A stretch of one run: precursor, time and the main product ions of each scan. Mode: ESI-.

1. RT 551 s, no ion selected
303.83 (137), 314.57 (438), 358.84 (999), 378.43 (137), 403.37 (438), 411.21 (246), 471.00 (164), 530.00 (110), 560.71 (123), 620.57 (137)

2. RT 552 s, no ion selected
301.90 (603), 314.91 (354), 318.64 (229), 341.10 (479), 359.32 (999), 396.00 (375), 404.00 (354), 567.00 (562), 593.25 (312), 806.50 (749)

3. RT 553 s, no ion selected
302.58 (321), 339.76 (500), 358.89 (928), 386.00 (928), 418.18 (892), 447.00 (285), 681.67 (500), 717.00 (321), 778.83 (714), 910.18 (999)

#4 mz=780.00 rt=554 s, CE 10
386.01 (447), 422.95 (381), 552.85 (355), 555.90 (999), 575.87 (394), 615.90 (500), 659.90 (447), 719.88 (683), 739.88 (447), 779.97 (723)

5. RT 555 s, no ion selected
301.38 (527), 358.00 (333), 388.08 (416), 403.62 (250), 405.75 (999), 451.80 (444), 545.67 (389), 704.00 (666), 716.33 (389), 909.50 (278)

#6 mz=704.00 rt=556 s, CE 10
376.00 (322), 433.88 (322), 455.95 (390), 474.92 (322), 543.96 (254), 579.89 (262), 663.88 (398), 683.92 (313), 703.91 (999), 704.33 (483)

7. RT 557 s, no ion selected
316.20 (313), 320.90 (193), 359.03 (999), 369.19 (180), 400.81 (638), 427.50 (193), 446.23 (554), 532.18 (951), 719.00 (217), 776.00 (180)

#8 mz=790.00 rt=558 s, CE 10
417.00 (802), 417.88 (422), 438.15 (422), 545.91 (999), 584.08 (492), 605.86 (563), 645.94 (422), 689.86 (563), 769.89 (436), 789.97 (900)

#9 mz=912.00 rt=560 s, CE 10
309.33 (527), 459.01 (439), 583.88 (439), 659.92 (549), 667.92 (549), 725.96 (483), 811.84 (505), 871.82 (450), 911.91 (724), 912.33 (999)

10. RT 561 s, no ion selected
314.79 (250), 320.50 (458), 358.88 (999), 404.86 (180), 411.50 (250), 418.82 (278), 443.75 (208), 582.75 (389), 637.44 (305), 749.20 (222)

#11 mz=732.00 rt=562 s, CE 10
278.23 (999), 322.12 (420), 403.95 (514), 527.93 (401), 547.88 (290), 591.92 (392), 631.87 (327), 671.88 (280), 691.98 (364), 731.86 (999)

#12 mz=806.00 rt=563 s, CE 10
223.10 (360), 224.03 (314), 431.29 (372), 518.11 (407), 599.92 (372), 639.05 (349), 661.85 (325), 765.88 (395), 805.92 (697), 806.32 (999)

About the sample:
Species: Mus musculus
MS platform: ABI Sciex 5500 QTrap
Preparation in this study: Lens homogenized in PBS, chloroform/methanol extraction with NaCl phase separation, dried organic phase reconstituted in chloroform/methanol; reversed-phase C18 LC, negative mode on ABI Sciex 5500 QTrap (EMS with IDA, precursor scans).
Method: precursor scan 255, negative mode, C18
Genotype: wild type
Material: embryonic eye lens
Time: embryonic day 18.5
Sample: chromatography: Reversed phase; Thermo Accucore C18 (100 x 4.6mm, 2um)
Project: Deficiency in glutathione peroxidase 4 (GPX4) results in abnormal lens development and newborn cataract
Accession: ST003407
